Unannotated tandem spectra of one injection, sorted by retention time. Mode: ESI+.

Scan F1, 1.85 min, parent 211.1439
84.9566 [1501];
95.0863 [616];
100.0558 [871];
110.0726 [1186];
112.0866 [976];
120.0785 [1442];
125.9846 [1787];
129.1008 [781];
130.0657 [796];
133.1039 [781];
143.9958 [1411];
153.0599 [721];
154.0775 [1156];
165.1066 [691];
177.1014 [691];
183.1476 [1547];
196.8056 [901];
211.1467 [10000]

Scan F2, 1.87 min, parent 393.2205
84.0426 [1300];
84.0812 [3691];
86.0950 [2583];
95.0596 [1266];
110.0719 [1459];
120.0799 [2039];
129.1023 [4709];
136.0762 [1705];
217.1306 [1511];
219.1549 [1547];
230.1341 [2776];
231.1710 [1300];
309.1812 [10000];
311.1993 [1687];
339.1820 [1617];
357.2049 [4270];
375.2146 [2319];
393.2155 [2478]

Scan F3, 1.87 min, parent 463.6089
84.0810 [1146];
97.0282 [1085];
110.0704 [488];
119.0381 [498];
129.1041 [1094];
136.0630 [10000];
137.0633 [507];
152.0587 [714];
223.0682 [484];
279.1397 [643];
312.0533 [451];
462.1022 [413]

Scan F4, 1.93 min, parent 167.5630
84.9597 [10000];
98.9753 [4666];
102.9698 [1779];
109.0664 [1340];
109.1036 [1263];
111.0430 [1521];
116.9837 [1598];
123.0822 [1598];
126.9909 [1083];
133.0126 [1675];
136.0631 [1263];
139.0898 [1881];
143.9992 [1521];
147.0490 [2397];
156.0570 [7036];
158.0814 [1469];
158.9974 [2629];
165.0588 [6494]

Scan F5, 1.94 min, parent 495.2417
256.1071 [1038];
259.1163 [10000];
260.1197 [1322]

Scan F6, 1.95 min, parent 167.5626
84.9584 [10000];
97.9634 [1105];
98.9746 [3833];
108.0420 [934];
109.0648 [1179];
116.0805 [1105];
123.1160 [1105];
124.0802 [934];
126.9907 [1130];
127.0440 [1007];
134.0173 [983];
144.0033 [1548];
147.0502 [3071];
149.0415 [1057];
152.9825 [1793];
156.0568 [5283];
158.9987 [2457];
165.0556 [2457]

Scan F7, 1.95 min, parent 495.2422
256.1077 [1167];
259.1161 [10000];
260.1185 [1010]

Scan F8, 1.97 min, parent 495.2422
256.1076 [1265];
259.1161 [10000];
260.1201 [1106]

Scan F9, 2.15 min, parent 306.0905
84.0812 [486];
86.0962 [722];
97.0286 [1334];
110.0716 [558];
119.0350 [540];
129.1030 [450];
136.0620 [10000];
137.0632 [625];
150.0770 [1041]

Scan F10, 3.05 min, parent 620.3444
86.0984 [3909];
120.0808 [10000];
121.0811 [1508];
130.0674 [1302];
217.1338 [6030];
229.1549 [5708];
235.1102 [1698];
243.1127 [1245];
245.1281 [2678];
269.9379 [1888];
356.1654 [2678];
357.1680 [1478];
360.1892 [2474];
376.1850 [1552];
392.1995 [1727];
473.2751 [1669];
475.2337 [3586];
620.3436 [8433]

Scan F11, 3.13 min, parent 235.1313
94.0658 [983];
103.0166 [983];
105.0365 [1606];
123.0414 [1199];
124.0367 [1103];
135.0788 [1127];
136.0818 [1055];
143.0538 [1318];
147.0855 [935];
162.0094 [935];
170.0759 [863];
177.0851 [935];
180.1192 [935];
189.2128 [935];
201.0824 [1103];
207.1156 [1103];
212.1209 [1055];
235.1343 [10000]

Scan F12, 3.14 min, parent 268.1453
95.0451 [2713];
99.0443 [4020];
123.0418 [2764];
144.0795 [2513];
167.0659 [3869];
169.0863 [2513];
207.0984 [3619];
209.0774 [3318];
211.0836 [2764];
215.0696 [3821];
219.1573 [2513];
227.0658 [3065];
235.1066 [3619];
249.1523 [3821];
251.1160 [3670];
253.0494 [3318];
257.0789 [2665];
268.1413 [10000]

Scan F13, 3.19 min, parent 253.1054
86.0950 [4502];
120.0876 [2847];
123.0405 [6355];
137.0585 [10000];
137.0986 [3112];
139.0045 [3245];
140.1137 [3245];
158.1231 [2847];
165.0612 [4502];
179.0659 [3972];
185.0756 [3177];
195.1463 [4502];
207.1044 [2913];
211.0842 [3177];
231.0044 [3046];
235.1394 [3377];
235.1640 [3442];
253.1059 [7745]

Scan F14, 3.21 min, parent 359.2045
86.0938 [1584];
97.0638 [1549];
121.0847 [2218];
132.0119 [1444];
139.0087 [1478];
169.0836 [1866];
171.1008 [2218];
177.0892 [2571];
178.0885 [4365];
207.0986 [10000];
209.0252 [1409];
280.1029 [1549];
282.0787 [1373];
283.1577 [1796];
288.1574 [1902];
320.6710 [1409];
341.1136 [2113];
341.6909 [1409]

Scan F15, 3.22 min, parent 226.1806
81.0701 [3167];
84.0833 [2036];
95.0875 [1946];
107.0857 [2354];
109.0697 [1675];
110.0235 [1765];
115.9774 [1765];
121.0639 [2036];
133.0665 [1583];
134.1077 [1991];
151.0751 [1991];
153.0738 [1810];
154.9778 [2126];
161.0956 [1765];
207.1126 [1628];
208.1738 [1810];
209.1542 [1720];
226.1829 [10000]

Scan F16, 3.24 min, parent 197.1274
81.0746 [955];
86.0977 [789];
100.0012 [872];
124.1132 [1287];
126.0744 [685];
131.9572 [706];
139.0088 [643];
153.0496 [996];
154.0747 [726];
156.1012 [706];
165.0709 [872];
170.0932 [747];
177.1644 [706];
178.1115 [913];
185.0158 [1058];
185.0989 [706];
190.9499 [685];
197.1292 [10000]

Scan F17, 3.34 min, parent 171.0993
88.9505 [796];
111.0415 [464];
111.0570 [282];
122.0156 [481];
127.1158 [547];
134.0720 [614];
138.1280 [564];
139.0668 [332];
144.8683 [879];
145.1920 [547];
147.0497 [464];
153.0907 [680];
169.0744 [1177];
171.0957 [10000]

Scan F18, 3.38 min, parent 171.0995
89.9380 [997];
97.0636 [1661];
110.0646 [332];
111.0810 [936];
113.9610 [846];
118.0538 [1208];
121.0037 [1238];
125.9899 [815];
126.0453 [634];
153.1331 [1571];
155.0386 [634];
155.9767 [936];
171.0999 [10000]

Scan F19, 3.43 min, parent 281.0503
81.0697 [1453];
123.0403 [2615];
179.0030 [1888];
190.9990 [4150];
192.9798 [1764];
194.9918 [1598];
207.0300 [1619];
209.0110 [1453];
223.0289 [1432];
225.0473 [1681];
239.1479 [1764];
248.9905 [8237];
265.0193 [7075];
266.9983 [10000];
268.0045 [1287];
268.9938 [2262];
279.1381 [1473];
281.0543 [9521]

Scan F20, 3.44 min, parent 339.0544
137.0974 [1136];
156.0837 [1469];
165.0903 [1995];
186.0891 [1469];
196.0284 [1219];
220.0362 [1801];
220.0800 [1219];
224.0732 [1108];
248.1704 [1385];
251.9335 [1329];
293.2080 [1191];
293.2543 [1108];
301.1042 [1191];
301.6747 [1108];
312.1804 [1136];
320.1284 [1219];
337.1228 [2383];
339.0576 [10000]

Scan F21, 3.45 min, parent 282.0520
110.1053 [4041];
123.0403 [4547];
129.0654 [4041];
131.0858 [4343];
149.1201 [3838];
167.0621 [4041];
180.1050 [4140];
186.0963 [4849];
205.0178 [4747];
207.0289 [5049];
232.0552 [3736];
248.9875 [10000];
253.1104 [4140];
265.0127 [4242];
266.0167 [4849];
266.9957 [6162];
278.1244 [3940];
278.1745 [4242]

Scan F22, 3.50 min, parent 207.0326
118.9977 [1129];
133.0126 [1139];
137.0092 [412];
151.0241 [766];
160.9555 [448];
162.9687 [1102];
164.9852 [1075];
175.9768 [446];
178.9641 [943];
180.9813 [507];
189.0225 [620];
191.0013 [9644];
192.0013 [1665];
192.9986 [525];
196.9747 [1015];
207.0330 [10000]

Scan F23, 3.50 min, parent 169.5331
75.0253 [3003];
98.0590 [916];
100.0745 [1685];
109.1014 [989];
112.9926 [1941];
114.9541 [916];
119.0042 [1575];
119.9792 [916];
123.0830 [1172];
123.1157 [1501];
128.1130 [1025];
130.9805 [1282];
131.9889 [1318];
149.0203 [2966];
149.0449 [1904];
151.0198 [1062];
158.0267 [10000];
167.0297 [6079]

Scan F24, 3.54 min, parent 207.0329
115.0024 [397];
119.0001 [401];
137.0065 [383];
151.0238 [738];
162.9687 [965];
164.9844 [958];
178.9646 [518];
180.9796 [454];
185.1053 [394];
189.0219 [930];
191.0009 [9331];
192.0021 [1993];
193.0004 [1377];
196.9740 [568];
207.0318 [10000]

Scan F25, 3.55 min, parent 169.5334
79.0564 [779];
80.0161 [891];
91.0580 [779];
93.0374 [668];
113.0237 [798];
124.9866 [668];
129.9362 [723];
130.9847 [816];
132.9623 [1206];
133.0111 [1447];
137.0699 [760];
140.0158 [742];
149.0221 [649];
158.0259 [8628];
159.0286 [2189];
166.0117 [649];
167.0316 [10000];
168.0257 [3357]

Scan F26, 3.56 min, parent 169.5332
75.0251 [1449];
95.0300 [487];
109.0637 [2180];
111.0472 [658];
113.0858 [548];
123.0809 [999];
138.9938 [999];
140.0308 [609];
146.0278 [585];
149.0194 [1060];
149.0525 [658];
150.9797 [1011];
158.0251 [10000];
163.8106 [597];
166.0196 [573];
166.0803 [828];
167.0293 [8306];
168.0286 [999]

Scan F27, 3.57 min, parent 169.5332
81.0707 [811];
85.0623 [536];
105.0094 [550];
109.0675 [1027];
110.0663 [1490];
111.0797 [999];
123.1109 [608];
136.0398 [550];
140.0137 [521];
142.0114 [709];
149.0192 [897];
152.1514 [796];
158.0242 [10000];
159.0226 [608];
160.0698 [666];
165.0226 [536];
167.0321 [4805];
168.0285 [811]

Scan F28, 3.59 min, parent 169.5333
102.0476 [510];
109.0646 [3184];
109.1048 [401];
111.0425 [583];
133.0162 [450];
134.0796 [790];
136.8449 [486];
138.0775 [498];
148.0467 [486];
148.9949 [413];
149.0215 [2029];
151.0816 [437];
155.0884 [559];
158.0252 [5723];
159.0235 [1240];
167.0308 [10000];
168.0316 [401]

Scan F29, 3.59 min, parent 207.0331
84.9594 [803];
118.9967 [729];
133.0151 [833];
151.0278 [669];
161.9534 [416];
164.9866 [595];
175.9819 [580];
178.9639 [751];
180.9828 [930];
189.0202 [424];
191.0009 [10000];
192.0034 [2432];
196.9734 [833];
207.0337 [8066]

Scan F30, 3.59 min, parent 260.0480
114.9512 [1552];
130.9841 [2097];
177.0260 [1954];
186.0299 [6895];
187.0286 [1781];
190.9984 [1552];
195.0347 [10000];
205.0076 [2184];
206.9814 [2471];
207.0433 [1781];
208.0322 [2271];
209.0124 [3850];
223.0691 [3650];
224.0671 [3535];
224.9938 [2069];
225.0376 [4800];
227.0171 [2673];
260.0485 [4368]

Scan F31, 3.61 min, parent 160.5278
75.0260 [2382];
114.9523 [895];
120.9979 [408];
121.0267 [553];
126.0458 [566];
131.0010 [579];
132.9659 [1277];
132.9886 [500];
133.0121 [487];
139.0062 [408];
140.0968 [474];
141.0195 [447];
144.9989 [513];
149.0197 [1829];
158.0257 [10000];
158.1660 [500];
159.0255 [2158]

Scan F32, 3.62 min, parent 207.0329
84.9592 [1050];
121.0126 [632];
133.0138 [1614];
151.0236 [758];
160.9525 [836];
162.9680 [1312];
164.9846 [768];
175.9740 [486];
177.9542 [544];
178.9643 [1078];
189.0238 [1137];
191.0028 [8960];
191.9991 [564];
193.0015 [622];
196.9777 [467];
197.9757 [476];
198.9584 [496];
207.0320 [10000]

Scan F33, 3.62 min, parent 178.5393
114.9521 [2559];
118.9453 [1536];
127.0951 [1299];
130.9885 [2362];
132.9620 [3701];
134.0165 [1378];
137.9613 [1260];
140.0114 [1575];
149.0194 [1536];
149.0447 [1260];
150.1373 [1299];
150.9782 [1456];
151.0230 [1575];
158.0252 [10000];
159.9860 [1536];
167.0231 [1536];
169.0333 [1339];
172.0257 [1456]

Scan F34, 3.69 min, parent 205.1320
115.0792 [1927];
117.0163 [1719];
118.0618 [2084];
133.0129 [1823];
136.0068 [1875];
140.0790 [1979];
153.0001 [2396];
158.1215 [2551];
162.9696 [4219];
164.9844 [4583];
175.9740 [1823];
178.1243 [4480];
179.1338 [2344];
180.9804 [1771];
184.1092 [1771];
188.0787 [2761];
190.9980 [10000];
205.1313 [6147]

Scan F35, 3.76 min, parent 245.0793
74.9720 [380];
89.0181 [396];
101.0561 [334];
120.0654 [334];
121.0043 [411];
123.1206 [318];
137.0562 [303];
139.0343 [450];
184.1751 [310];
186.0224 [341];
187.0355 [318];
191.0573 [310];
198.1391 [427];
202.1233 [435];
205.1318 [450];
211.1349 [365];
227.0313 [326];
245.0768 [10000]

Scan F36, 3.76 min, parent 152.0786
81.0031 [1155];
81.0226 [1085];
90.0289 [920];
98.9887 [1203];
101.0301 [1533];
102.0440 [1132];
111.0799 [1061];
113.0201 [944];
115.0501 [1179];
118.0521 [1085];
121.0162 [1061];
122.0233 [1108];
127.0530 [1439];
129.0623 [10000];
132.0400 [1910];
138.0708 [1863];
141.0738 [2075];
150.0768 [1721]

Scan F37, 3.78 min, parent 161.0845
75.0270 [5651];
88.9734 [2391];
93.0351 [3478];
97.9926 [3585];
101.9508 [4564];
114.9506 [4782];
116.9796 [2500];
118.0507 [4564];
119.0837 [2500];
129.0619 [3913];
130.9851 [3478];
131.0040 [4239];
131.9744 [5543];
147.0478 [4782];
150.9727 [3152];
153.0223 [3696];
158.0206 [10000];
158.1758 [4021]

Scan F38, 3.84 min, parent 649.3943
109.1000 [1898];
133.1005 [2891];
141.0189 [4006];
147.1184 [4126];
163.1459 [3013];
175.1484 [3464];
177.0367 [3042];
177.1668 [2981];
189.1592 [3193];
201.1611 [2832];
203.1832 [5181];
215.1791 [2952];
409.3354 [3252];
437.3440 [10000];
438.3411 [2952];
455.3514 [5303];
456.3558 [3613];
613.3813 [2260]

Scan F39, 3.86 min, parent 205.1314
89.0582 [1525];
119.0005 [1263];
123.0865 [1263];
124.9759 [2119];
125.0515 [1487];
131.0735 [1672];
144.9921 [1301];
146.0234 [1450];
146.0597 [1450];
155.0651 [1896];
161.0174 [1301];
162.9679 [1338];
172.0778 [1412];
178.1156 [1934];
182.1087 [1450];
188.0711 [1376];
190.9501 [1747];
205.1352 [10000]

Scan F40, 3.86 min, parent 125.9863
81.0332 [1323];
83.0930 [737];
84.9604 [10000];
85.9636 [868];
97.0678 [521];
107.0843 [781];
115.9584 [694]

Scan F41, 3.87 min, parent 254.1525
97.1003 [2883];
105.0693 [2747];
112.0751 [1982];
115.0709 [1892];
123.0388 [3108];
123.0797 [2162];
124.0421 [1621];
137.0565 [1892];
139.0043 [1757];
141.0688 [1621];
163.1496 [1937];
179.0619 [2252];
192.0408 [1621];
205.0909 [2072];
213.0660 [1847];
219.1806 [2117];
238.1859 [2117];
254.1544 [10000]

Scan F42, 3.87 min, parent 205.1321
115.0760 [1742];
116.0759 [2839];
128.0532 [2903];
138.0425 [2710];
153.0654 [2258];
155.0422 [2064];
160.9549 [3162];
161.0675 [2839];
162.9705 [2194];
165.1329 [1742];
178.1293 [2773];
179.1034 [2581];
184.0893 [2773];
188.0714 [3484];
191.0033 [3999];
192.0094 [2000];
196.9802 [1677];
205.1338 [10000]

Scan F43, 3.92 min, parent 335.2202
85.0276 [526];
123.0801 [717];
136.0662 [541];
136.0860 [589];
150.9680 [589];
152.9883 [605];
175.1427 [573];
205.0402 [685];
205.0939 [557];
210.0925 [557];
216.1231 [637];
218.1187 [573];
305.1183 [605];
306.7900 [557];
316.1035 [541];
333.1980 [1210];
333.2796 [557];
335.2212 [10000]

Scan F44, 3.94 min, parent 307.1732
99.0264 [616];
115.0558 [532];
143.0527 [4548];
144.0946 [591];
159.0782 [726];
161.0996 [751];
172.0860 [633];
173.0963 [1704];
177.1277 [759];
187.1138 [633];
189.1261 [3301];
201.1288 [1958];
243.1765 [1173];
247.1662 [608];
251.1119 [1882];
263.1248 [523];
305.1655 [911];
307.1736 [10000]

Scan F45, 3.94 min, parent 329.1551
98.9851 [2491];
111.0477 [714];
123.0415 [914];
137.1324 [781];
152.0473 [648];
153.0560 [1677];
156.0622 [631];
174.9950 [1213];
211.0877 [665];
229.1935 [980];
256.1540 [764];
275.2127 [615];
280.0600 [615];
304.1826 [681];
317.0562 [665];
322.1732 [764];
327.1803 [1146];
329.1537 [10000]

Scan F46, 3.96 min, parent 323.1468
85.0252 [535];
95.0876 [490];
107.0775 [660];
123.0870 [421];
127.0042 [410];
163.0709 [615];
165.0919 [410];
197.0838 [649];
198.1037 [444];
227.0560 [604];
239.1257 [490];
251.1207 [1025];
262.9850 [524];
267.1619 [490];
274.1299 [820];
297.0259 [456];
315.0378 [843];
323.1482 [10000]

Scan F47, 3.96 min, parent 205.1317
96.9959 [1338];
101.0576 [2747];
118.9906 [1338];
119.0881 [1197];
133.0104 [1197];
141.0891 [1302];
144.0443 [1302];
146.0624 [1373];
163.0017 [1127];
164.0550 [1127];
179.1239 [1127];
182.1049 [1514];
188.0721 [2712];
188.9738 [1409];
189.0103 [1232];
191.1124 [1162];
193.0971 [1478];
205.1331 [10000]

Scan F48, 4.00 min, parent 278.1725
98.9854 [1096];
123.0798 [962];
145.0759 [895];
166.0470 [872];
179.1568 [1276];
198.0886 [1052];
205.1694 [850];
206.1260 [1141];
214.0859 [872];
233.0582 [872];
233.1084 [1163];
238.0534 [1208];
241.0763 [895];
247.0205 [850];
251.1235 [1744];
275.9445 [962];
276.1880 [917];
278.1765 [10000]

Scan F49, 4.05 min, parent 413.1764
119.0884 [439];
120.0794 [340];
124.0477 [359];
124.9901 [430];
133.0937 [380];
162.9948 [390];
165.0523 [430];
166.9990 [500];
186.9183 [350];
191.0530 [380];
215.1480 [370];
243.0558 [399];
254.0944 [390];
313.1081 [500];
337.1627 [350];
349.1276 [479];
362.2130 [370];
413.1786 [10000]

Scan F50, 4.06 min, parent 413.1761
86.0955 [1663];
88.0188 [1267];
137.0585 [1108];
157.0182 [1768];
174.9924 [1055];
199.0283 [1320];
239.1929 [1055];
255.0672 [1082];
292.1246 [1293];
293.1579 [1082];
295.1111 [1874];
300.0749 [1082];
333.1655 [2058];
341.2158 [1108];
385.7573 [1240];
390.0237 [1451];
411.0983 [2690];
413.1724 [10000]

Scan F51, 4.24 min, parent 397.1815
309.1350 [52];
397.1811 [10000]

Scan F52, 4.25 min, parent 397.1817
397.1819 [10000]

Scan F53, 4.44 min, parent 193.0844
88.0236 [2559];
95.0850 [3101];
97.0630 [2480];
119.0328 [2559];
124.0723 [1938];
125.1362 [2015];
131.0581 [3567];
132.0497 [2480];
133.0277 [3101];
135.0440 [10000];
150.9325 [2249];
157.0507 [3101];
169.9796 [3411];
174.9961 [2480];
176.0321 [2015];
181.0449 [3257];
191.1624 [1783];
191.2207 [2249]

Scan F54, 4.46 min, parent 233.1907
144.0914 [948];
146.1093 [726];
155.9061 [1069];
161.0947 [645];
165.0156 [585];
167.0421 [565];
169.0430 [585];
172.0067 [665];
191.0358 [605];
195.0541 [826];
195.1089 [1028];
211.0960 [927];
217.0681 [847];
217.1567 [2681];
218.1303 [625];
218.1694 [706];
230.0383 [665];
233.1903 [10000]

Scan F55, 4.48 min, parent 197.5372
75.0255 [5244];
114.9523 [1221];
130.9836 [1215];
132.9637 [953];
133.0157 [1022];
134.0161 [613];
148.9950 [1267];
149.0413 [555];
151.0253 [534];
167.0038 [597];
167.0586 [1147];
177.0229 [1226];
186.0300 [10000];
187.0276 [1461];
188.9719 [1996];
190.9996 [744];
195.0356 [8042];
196.0308 [1708]

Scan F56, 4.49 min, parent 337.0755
187.0275 [523];
191.0008 [723];
196.0329 [566];
207.0319 [812];
223.0643 [750];
225.0427 [872];
226.0438 [419];
248.9902 [1015];
265.0223 [937];
266.9999 [883];
281.0511 [1534];
282.0537 [713];
283.0325 [803];
297.0845 [678];
299.0633 [5107];
300.0615 [1085];
301.0596 [581];
337.0757 [10000]

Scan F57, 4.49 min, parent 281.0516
179.0016 [1844];
191.0017 [3850];
192.9818 [941];
203.0022 [956];
205.0163 [2424];
207.0330 [2079];
209.0113 [2069];
223.0284 [1477];
225.0437 [2297];
248.9891 [6641];
249.9900 [1306];
250.9865 [874];
265.0196 [5938];
266.0223 [1273];
267.0002 [8696];
267.9989 [1876];
268.9977 [926];
281.0522 [10000]

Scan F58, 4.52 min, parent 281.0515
176.9863 [890];
179.0004 [1216];
191.0009 [3762];
203.0003 [1164];
205.0159 [1898];
207.0317 [1486];
209.0122 [1656];
223.0272 [1396];
225.0440 [1561];
248.9881 [6006];
249.9893 [1788];
250.9878 [1027];
265.0207 [5132];
266.0189 [1041];
266.9995 [7896];
268.0018 [1179];
269.0002 [1107];
281.0515 [10000]

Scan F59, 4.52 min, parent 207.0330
118.9970 [519];
125.9829 [384];
133.0127 [1103];
162.9695 [1168];
166.9449 [384];
178.9638 [1034];
180.9802 [492];
186.0290 [511];
189.0211 [830];
191.0014 [8257];
192.0047 [1660];
192.9969 [818];
194.0145 [588];
196.9762 [392];
207.0335 [10000]

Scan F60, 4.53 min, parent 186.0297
75.0256 [1266];
84.9575 [1041];
86.0950 [735];
93.0667 [796];
116.0020 [694];
127.0763 [816];
128.0778 [673];
132.9591 [816];
133.0122 [1061];
136.0435 [612];
139.1081 [1204];
149.0462 [1510];
161.9823 [1021];
163.1180 [1224];
167.0068 [959];
173.0774 [673];
177.0283 [1714];
186.0292 [10000]

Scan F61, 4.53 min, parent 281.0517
109.0634 [1106];
191.0024 [1997];
192.0012 [968];
192.9768 [983];
194.9949 [1044];
202.9997 [2595];
205.0151 [2720];
207.0322 [2028];
209.0139 [2396];
225.0468 [2749];
229.0033 [968];
248.9873 [6821];
249.9881 [1245];
265.0206 [6377];
266.0217 [1444];
267.0030 [5684];
268.0015 [1428];
281.0526 [10000]

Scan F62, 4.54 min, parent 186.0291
75.0241 [2988];
86.0973 [1036];
95.0887 [1633];
101.0597 [1155];
101.0694 [1434];
101.9476 [1475];
113.0594 [1195];
113.9357 [1355];
125.0961 [1514];
128.1127 [1274];
131.0860 [1315];
134.9738 [1235];
140.0185 [2590];
151.0442 [1075];
153.0311 [1195];
165.1400 [1434];
179.9887 [1554];
186.0270 [10000]

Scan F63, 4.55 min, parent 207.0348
75.0256 [1926];
84.9594 [1166];
118.9988 [760];
120.9972 [946];
130.0473 [760];
133.0141 [1317];
162.9690 [1554];
164.9861 [1216];
177.0203 [912];
178.9672 [1149];
186.0289 [2854];
188.9838 [845];
191.0019 [5254];
191.9982 [2651];
192.9853 [760];
194.9911 [1199];
195.0347 [1267];
207.0327 [10000]

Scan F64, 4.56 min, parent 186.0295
75.0244 [6865];
77.0069 [4097];
86.0603 [3735];
97.9973 [4216];
114.9537 [8433];
129.1405 [3613];
133.0143 [3735];
142.0784 [4578];
143.0867 [5181];
148.9955 [8071];
162.0072 [4338];
163.0101 [4578];
163.0866 [3735];
167.0036 [4097];
167.0673 [3855];
167.1071 [4097];
174.9769 [4939];
186.0273 [10000]

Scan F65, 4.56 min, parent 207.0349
75.0261 [1173];
83.0851 [875];
84.9593 [1014];
119.0011 [835];
158.0615 [1034];
160.9505 [1372];
167.0320 [835];
178.9629 [895];
180.9814 [1630];
186.0296 [3240];
191.0018 [6519];
192.0010 [954];
192.9934 [1432];
193.0768 [1053];
194.0110 [1411];
195.0361 [2842];
196.9743 [895];
207.0340 [10000]

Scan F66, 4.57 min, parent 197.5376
75.0262 [1294];
101.0608 [582];
114.9512 [404];
151.0222 [527];
177.0273 [1048];
186.0297 [9453];
187.0276 [1699];
188.9724 [562];
195.0352 [10000];
196.0286 [2164]

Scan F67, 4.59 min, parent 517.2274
97.0652 [343];
123.0430 [333];
137.0526 [288];
139.0184 [264];
149.0962 [438];
166.0798 [358];
177.0916 [333];
190.0994 [313];
195.0826 [845];
211.0950 [278];
361.1800 [333];
373.1844 [1104];
374.1831 [293];
374.1974 [284];
405.1944 [273];
451.9895 [264];
515.2181 [313];
517.2249 [10000]

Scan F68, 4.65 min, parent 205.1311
75.0261 [3948];
86.0212 [2421];
118.9966 [2263];
129.0233 [2578];
144.9938 [2000];
148.0800 [3525];
177.0179 [2842];
179.1257 [1895];
186.0318 [1895];
187.0614 [2000];
190.9986 [8843];
193.0214 [2053];
194.0158 [10000];
194.9958 [2842];
195.0183 [2158];
195.0365 [3948];
202.0873 [2368];
205.1277 [7314]

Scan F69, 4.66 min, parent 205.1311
86.1010 [2147];
100.9714 [1694];
106.0225 [1808];
130.0614 [2542];
155.0019 [2260];
163.0022 [1808];
169.0370 [1864];
169.0807 [2147];
176.9843 [2656];
178.9662 [1864];
186.0280 [1921];
187.0805 [1978];
189.0370 [1808];
191.0000 [8247];
194.0186 [1978];
195.9103 [1864];
201.1002 [2825];
205.1304 [10000]

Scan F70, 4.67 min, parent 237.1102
84.0786 [2384];
97.0640 [2450];
119.0431 [2119];
129.0692 [2384];
136.0536 [2252];
144.1001 [2649];
162.0985 [6226];
165.0920 [2384];
174.0991 [2517];
177.0760 [1920];
183.0883 [2517];
189.0399 [1854];
201.0912 [3840];
213.1063 [10000];
217.1284 [2517];
226.9894 [2185];
227.1031 [4900];
237.1136 [8740]

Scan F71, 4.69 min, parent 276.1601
141.0906 [1097];
145.0658 [1226];
145.0910 [1226];
149.0228 [1129];
165.0685 [1226];
174.0377 [1387];
180.1085 [1484];
184.0753 [1064];
206.9812 [1581];
215.1468 [1710];
225.0076 [1710];
232.0177 [1194];
254.0657 [1548];
257.1089 [1097];
260.0783 [1161];
260.1299 [1807];
274.2857 [1161];
276.1620 [10000]

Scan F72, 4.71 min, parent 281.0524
98.0706 [2856];
127.1092 [3713];
163.0716 [2786];
172.9891 [2715];
174.0023 [2856];
205.0133 [8501];
207.0300 [4285];
209.0129 [3501];
221.1234 [3286];
225.0431 [2930];
243.1370 [2786];
248.9877 [6284];
253.0754 [3142];
265.0198 [4644];
266.9962 [7144];
271.0658 [3000];
279.2043 [5073];
281.0512 [10000]

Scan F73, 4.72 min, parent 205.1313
93.0363 [2722];
109.0926 [2380];
113.0584 [2177];
123.1179 [2856];
125.9858 [2585];
145.0657 [2654];
151.0251 [2313];
155.0042 [2245];
158.9274 [2380];
161.0706 [2313];
165.0214 [2925];
167.9174 [2517];
170.1051 [3743];
186.1211 [4219];
191.0014 [10000];
194.0138 [5444];
198.9510 [2722];
205.1305 [7417]

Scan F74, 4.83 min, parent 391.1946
101.0576 [914];
105.0721 [954];
130.9846 [1153];
135.1169 [2267];
149.0980 [1173];
207.0289 [1571];
207.9778 [1490];
218.0279 [934];
223.0666 [1133];
227.0170 [1053];
227.0752 [1193];
241.0215 [1193];
261.9967 [954];
335.1271 [1968];
353.0401 [1312];
371.0461 [1869];
373.1764 [1571];
391.1923 [10000]

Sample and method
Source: Gordonibacter pamelaeae
MS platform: maXis
Preparation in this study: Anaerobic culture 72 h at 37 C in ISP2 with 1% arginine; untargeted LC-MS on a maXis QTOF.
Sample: method: maXis; time: 72 h; strain: 3C; medium: ISP2 with 1% arginine; setting: anaerobic, 37 C
Project: UCSF E lenta cultures of 30 isolates
